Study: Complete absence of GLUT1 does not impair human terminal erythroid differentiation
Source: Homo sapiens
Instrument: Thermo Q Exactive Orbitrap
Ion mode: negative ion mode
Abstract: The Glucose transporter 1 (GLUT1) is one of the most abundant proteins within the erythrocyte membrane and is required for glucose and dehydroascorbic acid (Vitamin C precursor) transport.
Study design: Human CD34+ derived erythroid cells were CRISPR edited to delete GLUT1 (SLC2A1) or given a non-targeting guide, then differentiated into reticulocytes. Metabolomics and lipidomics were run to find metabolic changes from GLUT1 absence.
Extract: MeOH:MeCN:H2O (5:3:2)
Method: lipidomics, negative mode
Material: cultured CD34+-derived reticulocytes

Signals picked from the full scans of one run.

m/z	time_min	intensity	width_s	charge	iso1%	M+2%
153.0658	3.16	2.7e4	16	-	-	-
847.5502	3.17	1.6e5	5	-	-	-
809.9476	3.17	1.1e5	3	-	-	-
285.2072	3.17	3.2e4	3	-	-	-
745.5511	3.18	1.9e5	4	1	55	-
768.5184	3.18	1.3e5	3	-	-	-
449.2944	3.18	1.1e5	32	-	-	-
695.4654	3.19	2.0e5	4	1	45	-
810.9546	3.19	1.9e5	3	-	-	-
742.5385	3.19	1.1e5	8	1	53	-
908.6032	3.19	6.8e4	9	-	-	-
919.5091	3.19	6.3e4	3	-	-	-
967.5508	3.20	2.0e5	2	-	-	-
225.0247	3.20	1.8e5	3	-	-	-
224.0270	3.20	1.7e5	5	-	-	-
873.5639	3.20	1.6e5	5	1	58	-
513.3945	3.20	1.4e5	3	-	-	-
671.4668	3.20	1.4e5	4	-	-	-
848.5493	3.20	1.4e5	7	1	70	-
241.0561	3.20	1.0e5	4	-	-	-
1367.7474	3.20	9.6e4	3	-	-	-
240.0583	3.20	9.1e4	4	-	-	-
965.1966	3.20	8.0e4	27	-	-	-
449.2542	3.20	6.6e4	2	-	-	-
909.5494	3.20	6.4e4	5	1	88	-
635.5628	3.20	4.3e4	5	-	-	-
306.1348	3.20	3.6e4	19	-	-	-
912.4616	3.22	1.9e5	3	-	-	-
908.4991	3.22	1.9e5	3	-	-	-
892.5181	3.22	1.6e5	3	-	-	-
367.3582	3.22	1.3e5	5	-	-	-
947.5897	3.22	1.2e5	4	-	-	-
931.5893	3.22	9.6e4	2	-	-	-
721.4793	3.22	8.6e4	8	1	73	-
894.5215	3.22	5.8e4	3	-	-	-
615.3599	3.22	5.8e4	9	-	-	-
227.1285	3.22	4.0e4	26	-	-	-
577.5196	3.22	3.7e4	4	-	-	-
243.1599	3.22	3.3e4	7	-	-	-
327.2541	3.22	3.3e4	8	-	-	-
